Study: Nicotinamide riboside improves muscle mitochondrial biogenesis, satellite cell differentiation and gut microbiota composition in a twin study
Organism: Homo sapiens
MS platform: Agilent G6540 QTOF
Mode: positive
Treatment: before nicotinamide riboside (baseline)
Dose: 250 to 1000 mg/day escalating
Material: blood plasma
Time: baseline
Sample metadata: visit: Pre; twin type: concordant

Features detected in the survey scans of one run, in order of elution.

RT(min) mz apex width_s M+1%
5.43 125.986 3.9e2 9 -
5.44 151.096 2.2e3 31 -
5.44 266.222 6.0e2 6 -
5.44 407.333 4.5e2 9 -
5.44 193.143 4.5e2 3 -
5.44 145.050 4.2e2 9 -
5.45 163.060 7.3e2 16 -
5.45 237.170 6.8e2 10 -
5.45 241.130 5.6e2 4 -
5.45 584.476 5.4e2 6 46
5.45 158.092 4.3e2 16 -
5.46 221.026 1.9e3 12 -
5.46 266.173 9.9e2 13 -
5.46 82.945 7.0e2 18 -
5.46 142.098 5.8e2 13 -
5.47 188.103 1.8e3 4 -
5.47 80.948 1.6e3 20 -
5.47 224.096 5.7e2 16 -
5.47 453.395 5.3e2 8 -
5.47 308.293 4.9e2 10 -
5.47 262.253 4.4e2 6 -
5.47 865.499 4.2e2 12 -
5.48 132.102 1.1e3 7 -
5.48 152.071 6.9e2 4 -
5.48 295.208 4.5e2 4 -
5.49 195.074 1.2e3 2 -
5.49 145.098 1.2e3 4 -
5.49 225.132 8.1e2 10 -
5.49 171.185 5.5e2 11 -
5.49 394.165 5.5e2 13 -
5.49 237.231 4.6e2 3 -
5.49 244.082 4.3e2 7 -
5.49 388.356 3.9e2 10 -
5.50 501.199 1.7e3 21 -
5.50 220.031 1.6e3 11 -
5.50 251.184 8.6e2 15 -
5.50 376.300 8.6e2 5 -
5.50 686.439 4.9e2 10 -
5.50 134.966 4.1e2 9 -
5.51 334.136 8.0e2 6 -
5.51 390.107 7.4e2 5 -
5.51 330.096 6.2e2 7 -
5.51 209.138 4.6e2 18 -
5.51 190.109 4.4e2 7 -
5.51 155.082 4.4e2 23 -
5.51 644.493 4.1e2 45 -
5.52 252.135 1.0e3 2 -
5.52 193.143 4.9e2 7 -
5.52 527.439 4.9e2 6 -
5.53 180.087 2.1e3 12 -
5.53 413.084 1.4e3 15 -
5.53 386.125 1.1e3 19 -
5.53 276.145 7.4e2 4 -
5.53 265.021 5.6e2 4 -
5.53 196.125 5.5e2 6 -
5.54 128.081 6.6e2 8 -
5.54 358.307 6.2e2 12 -
5.54 242.220 4.5e2 10 -
5.55 173.128 8.0e2 3 -
5.55 295.212 6.9e2 9 -
5.55 474.190 4.6e2 8 -
5.55 266.225 4.2e2 10 -
5.56 202.070 5.4e2 3 -
5.56 195.185 4.1e2 6 -
5.57 288.292 8.6e2 13 -
5.57 502.199 7.2e2 7 -
5.57 435.323 5.8e2 9 -
5.58 295.002 1.6e3 4 -
5.58 143.082 1.4e3 3 -
5.58 56.049 1.1e3 5 -
5.58 161.093 1.0e3 6 -
5.58 143.117 8.1e2 7 -
5.58 208.133 5.5e2 5 -
5.58 231.084 4.0e2 9 -
5.59 817.039 2.3e3 2 27
5.59 545.028 2.1e3 3 -
5.59 670.044 1.7e3 2 -
5.59 692.026 1.1e3 2 -
5.59 143.049 1.0e3 3 -
5.59 122.054 8.0e2 6 -
5.59 588.993 7.5e2 3 -
5.59 273.020 5.2e2 2 -
5.60 148.004 2.3e3 4 -
5.60 441.996 1.9e3 3 -
5.60 316.983 1.5e3 4 -
5.60 132.076 1.0e3 2 -
5.60 567.012 9.5e2 3 -
5.60 58.065 7.0e2 4 -
5.60 227.174 6.2e2 14 -
5.60 189.087 6.0e2 7 -
5.60 272.231 5.0e2 5 -
5.60 422.010 4.7e2 2 -
5.60 670.275 4.3e2 18 -
5.61 187.057 6.4e2 5 -
5.61 610.972 5.8e2 3 -
5.61 707.488 4.3e2 12 73
5.62 383.389 5.2e2 6 -
5.63 382.379 1.1e3 7 -
5.63 336.309 5.6e2 10 -
5.63 565.566 4.0e2 9 -
